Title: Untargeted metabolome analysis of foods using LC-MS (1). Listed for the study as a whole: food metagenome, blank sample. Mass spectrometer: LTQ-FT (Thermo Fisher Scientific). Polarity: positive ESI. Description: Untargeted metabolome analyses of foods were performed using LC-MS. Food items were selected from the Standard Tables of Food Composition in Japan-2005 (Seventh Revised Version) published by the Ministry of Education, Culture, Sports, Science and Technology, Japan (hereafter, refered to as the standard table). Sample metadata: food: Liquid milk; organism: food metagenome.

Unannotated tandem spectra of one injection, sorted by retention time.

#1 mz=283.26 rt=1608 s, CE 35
Abundant (above 20% of base peak): [247.1812 265.2065]
Less abundant (5-20%): [135.0216 149.0052 151.0985 168.9758 236.9577 240.9634 241.9038]
Low abundance (below 5%): [107.1470 108.9751 120.8596 125.0352 165.1628 176.8418 178.9301 185.1662 218.8542 223.2809 248.2047 253.2668 266.1188 270.1935]

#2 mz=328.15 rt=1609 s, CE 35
Abundant (above 20% of base peak): [184.1007 310.2154]
Less abundant (5-20%): [229.2180 319.1074]
Low abundance (below 5%): [196.2288 292.1790]

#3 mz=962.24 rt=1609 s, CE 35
Abundant (above 20% of base peak): [371.8781 525.7408 929.7190]

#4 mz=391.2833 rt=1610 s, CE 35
Abundant (above 20% of base peak): [148.9859 150.0170 167.0076 258.1090 261.0615 280.0757 321.2861]
Less abundant (5-20%): [259.0414 260.1627 261.9748 279.2528 291.2684 334.0003 346.2440 364.9598 373.9415]
Low abundance (below 5%): [375.0583]

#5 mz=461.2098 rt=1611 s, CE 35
Abundant (above 20% of base peak): [241.9879 442.7554 445.8537]
Less abundant (5-20%): [150.0573 407.4511 420.2339 424.8038 453.1951]
Low abundance (below 5%): [240.0268 371.0399 372.4002 412.0630 447.7025]

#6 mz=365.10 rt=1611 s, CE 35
Abundant (above 20% of base peak): [203.1505 305.1321 347.2350 352.6607]
Less abundant (5-20%): [323.8540 348.1596]
Low abundance (below 5%): [290.7740]

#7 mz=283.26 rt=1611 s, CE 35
Abundant (above 20% of base peak): [265.3318]
Less abundant (5-20%): [95.1330 135.1425 151.1754 222.8897 237.1490 247.0912 264.7188]
Low abundance (below 5%): [87.0168 111.0932 136.9731 157.0287 164.9152 173.0902 178.0496 185.0412 202.0441 207.2056 213.0144 241.2164]

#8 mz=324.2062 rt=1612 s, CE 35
Abundant (above 20% of base peak): [268.2311]

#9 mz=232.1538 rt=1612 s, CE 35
Abundant (above 20% of base peak): [173.0220]
Low abundance (below 5%): [154.8289 190.9270]

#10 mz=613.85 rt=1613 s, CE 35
Abundant (above 20% of base peak): [425.3354 477.5733 483.9960 558.8455 586.9019 599.3189]
Less abundant (5-20%): [482.8231 516.0292]

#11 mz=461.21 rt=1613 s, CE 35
Abundant (above 20% of base peak): [242.1532 443.2664]
Less abundant (5-20%): [224.0991 331.0026 342.7814 414.9435 420.1536 425.2083 442.3740]
Low abundance (below 5%): [418.9888]

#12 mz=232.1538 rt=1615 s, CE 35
Abundant (above 20% of base peak): [173.0385]
Low abundance (below 5%): [190.9944]

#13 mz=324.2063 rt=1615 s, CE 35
Abundant (above 20% of base peak): [268.1527 269.1685]
Less abundant (5-20%): [162.9588 289.0164]
Low abundance (below 5%): [253.0599 259.0632 270.9693 288.3415 307.0576]

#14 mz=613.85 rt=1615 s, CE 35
Abundant (above 20% of base peak): [275.0256 391.6678 410.8085 451.0678 499.8144 515.3080 516.1256 534.9442 595.9637]
Less abundant (5-20%): [260.8665]

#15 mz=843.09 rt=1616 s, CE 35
Abundant (above 20% of base peak): [222.1658 333.8372 782.7899 796.9285]

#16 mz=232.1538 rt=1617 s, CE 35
Abundant (above 20% of base peak): [84.9121 173.0117]
Low abundance (below 5%): [144.1873 154.8253 191.0157]

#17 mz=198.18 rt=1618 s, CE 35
Abundant (above 20% of base peak): [80.9279 82.9385 92.9587 95.0174 96.9405 99.9643 107.0626 111.0160 114.1299 120.9658 125.1002 127.9603 135.1433 157.0737 163.0035 180.0629]
Less abundant (5-20%): [70.8904 79.0096 90.9350 98.0891 109.9135 138.0874 140.0218 142.0881 181.0336 188.9779]
Low abundance (below 5%): [152.1582 169.1394]

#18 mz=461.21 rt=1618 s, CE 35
Abundant (above 20% of base peak): [242.0994]
Less abundant (5-20%): [222.7595 234.1856 363.1908 370.7425 415.2126 432.9942 443.2624 450.0869 451.9171 456.1727]
Low abundance (below 5%): [303.0005 383.1928 416.2308 425.1011]

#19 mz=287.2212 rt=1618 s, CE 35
Abundant (above 20% of base peak): [181.9786 217.1174 218.9281 225.1390 226.8393 243.7612 258.8363 269.1815 269.9018]
Less abundant (5-20%): [200.8385 230.9443 245.0533 253.1092 271.3395]

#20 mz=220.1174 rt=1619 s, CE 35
Abundant (above 20% of base peak): [89.9541 184.0573 202.0404]
Low abundance (below 5%): [115.9958 174.1368]

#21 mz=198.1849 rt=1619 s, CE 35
Abundant (above 20% of base peak): [69.0258 82.9454 95.0127 96.9308 100.0044 107.0610 110.9695 114.0577 121.1434 124.8601 128.0715 156.9798 162.9831 180.1968 181.1682]
Less abundant (5-20%): [73.9375 79.0025 80.9959 85.0573 86.0029 109.1210 135.0839 156.0288 161.1751]
Low abundance (below 5%): [124.1456 139.9687 141.9323 170.9399]

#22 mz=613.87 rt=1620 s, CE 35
Abundant (above 20% of base peak): [274.9460 372.2037 484.1177 515.4588 522.8697 535.2695 548.7674 569.8762 596.2480]
Less abundant (5-20%): [594.8644]

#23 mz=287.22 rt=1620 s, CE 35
Abundant (above 20% of base peak): [143.0994 189.0574 205.9807 215.1086 224.9787 229.8502 231.1898 241.0914 244.0728 246.0741 252.7962 257.9264 269.3156 270.1373 273.0201 276.1013 278.0039]
Less abundant (5-20%): [144.0434 145.9864 149.1614 213.0193 221.1638 246.9868 252.1951]

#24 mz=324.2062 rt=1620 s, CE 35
Abundant (above 20% of base peak): [269.2353 288.9166]
Less abundant (5-20%): [268.1906]
Low abundance (below 5%): [213.1267 252.9978 270.9717 307.2305]

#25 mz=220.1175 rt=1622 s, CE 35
Abundant (above 20% of base peak): [184.0976 202.0522]
Less abundant (5-20%): [89.9582]
Low abundance (below 5%): [115.9144 174.0923]

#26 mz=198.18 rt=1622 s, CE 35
Abundant (above 20% of base peak): [80.9935 82.9088 94.9827 97.0076 107.0015 114.0070 121.0181 124.1161 156.1080 157.0227 162.8926 180.0992]
Less abundant (5-20%): [66.9325 71.9998 78.9008 92.9544 96.0229 99.9744 111.0070 125.0350 135.1030 139.0259 162.0975 178.8221]
Low abundance (below 5%): [82.0274 108.9342 157.8927 170.0951]

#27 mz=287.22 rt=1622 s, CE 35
Abundant (above 20% of base peak): [221.1363 222.9523 227.0337 228.7635 269.2464 270.1498]
Less abundant (5-20%): [111.0445 174.9829 198.8142 202.0879 207.2249 244.1274 257.7601 277.9623]
Low abundance (below 5%): [187.0846 225.0495]

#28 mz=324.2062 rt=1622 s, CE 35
Abundant (above 20% of base peak): [268.2012 269.2306 288.8973]
Less abundant (5-20%): [271.0223]

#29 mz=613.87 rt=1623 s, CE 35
Abundant (above 20% of base peak): [584.6440]

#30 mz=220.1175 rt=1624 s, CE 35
Abundant (above 20% of base peak): [89.9279 184.0801 202.0564]
Low abundance (below 5%): [115.9613 174.1273]

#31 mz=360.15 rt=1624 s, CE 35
Abundant (above 20% of base peak): [262.1058 341.9458 343.0276]
Less abundant (5-20%): [324.7789]
Low abundance (below 5%): [183.8228 215.1887 228.2155 283.3137 298.2325 351.4004 352.3890]

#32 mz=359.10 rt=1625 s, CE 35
Abundant (above 20% of base peak): [261.2130]
Less abundant (5-20%): [341.2572]
Low abundance (below 5%): [281.9042]

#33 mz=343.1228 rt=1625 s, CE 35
Abundant (above 20% of base peak): [228.0070 324.8423]
Less abundant (5-20%): [145.0705 163.9456 187.1376 289.8599 315.3279 325.7200]
Low abundance (below 5%): [116.9138 162.8980 259.0623 269.2496 270.9237 297.1826 301.8215 334.7870]

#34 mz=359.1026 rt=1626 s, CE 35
Abundant (above 20% of base peak): [261.1827]
Less abundant (5-20%): [282.0316]
Low abundance (below 5%): [341.1927 350.2842]

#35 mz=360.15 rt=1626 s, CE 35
Abundant (above 20% of base peak): [184.1561 262.3067 324.2918]

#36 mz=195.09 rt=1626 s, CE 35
Abundant (above 20% of base peak): [133.0218 137.9405]
Less abundant (5-20%): [88.9691 153.8686 176.9712]
Low abundance (below 5%): [95.0438 151.0048 166.9467]

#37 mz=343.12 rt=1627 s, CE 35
Abundant (above 20% of base peak): [181.1929 228.0148 289.9940 307.2878 325.0818 326.0329]
Less abundant (5-20%): [211.2202 239.1302 269.2259 297.0172 304.7316 334.9427]

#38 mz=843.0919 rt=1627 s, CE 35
Abundant (above 20% of base peak): [500.0292 613.0695 759.0616 760.5755 787.3365 804.9325 826.3054]

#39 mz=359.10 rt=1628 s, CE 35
Abundant (above 20% of base peak): [261.1824]
Less abundant (5-20%): [341.1974]
Low abundance (below 5%): [281.9973]

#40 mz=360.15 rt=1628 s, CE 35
Abundant (above 20% of base peak): [262.2361 342.2367]
Less abundant (5-20%): [270.9169 324.8467 342.8722 348.3428 351.2726]
Low abundance (below 5%): [219.9427]

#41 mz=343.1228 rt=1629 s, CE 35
Abundant (above 20% of base peak): [115.9645 210.9950 227.9401 278.2217 325.2436]

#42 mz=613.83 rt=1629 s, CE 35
Abundant (above 20% of base peak): [564.9803 569.8329 595.1926]

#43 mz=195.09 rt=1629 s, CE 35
Abundant (above 20% of base peak): [137.9869]
Less abundant (5-20%): [139.0110 148.8888 149.9663]
Low abundance (below 5%): [153.9819]

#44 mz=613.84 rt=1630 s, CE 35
Abundant (above 20% of base peak): [341.3732 420.9860 452.2043 494.2249 513.1654 515.2750 524.2849 537.2052 577.9419]
Less abundant (5-20%): [499.3671]

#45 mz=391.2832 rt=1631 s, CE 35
Abundant (above 20% of base peak): [148.9725 166.8239 260.2685 279.9576]
Less abundant (5-20%): [261.8530]

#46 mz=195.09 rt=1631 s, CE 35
Abundant (above 20% of base peak): [138.0465]
Less abundant (5-20%): [133.1132 148.9340 151.0300 154.0570 170.9694 176.9543]
Low abundance (below 5%): [89.1090]

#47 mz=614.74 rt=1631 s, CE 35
Abundant (above 20% of base peak): [355.2235 391.9060 449.1224 495.5172 596.3934]

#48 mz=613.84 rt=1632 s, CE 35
Abundant (above 20% of base peak): [555.4984]

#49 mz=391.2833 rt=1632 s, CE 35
Abundant (above 20% of base peak): [148.8477 149.9956 166.8686 263.2906 280.3123 348.3635 350.9889 359.7662 374.8912]

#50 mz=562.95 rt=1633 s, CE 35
Abundant (above 20% of base peak): [390.8366 501.3613 513.5165]
Less abundant (5-20%): [407.4540 412.2871]

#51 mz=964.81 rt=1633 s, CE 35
Abundant (above 20% of base peak): [660.9894 825.8942]
Less abundant (5-20%): [403.4694 876.8638]
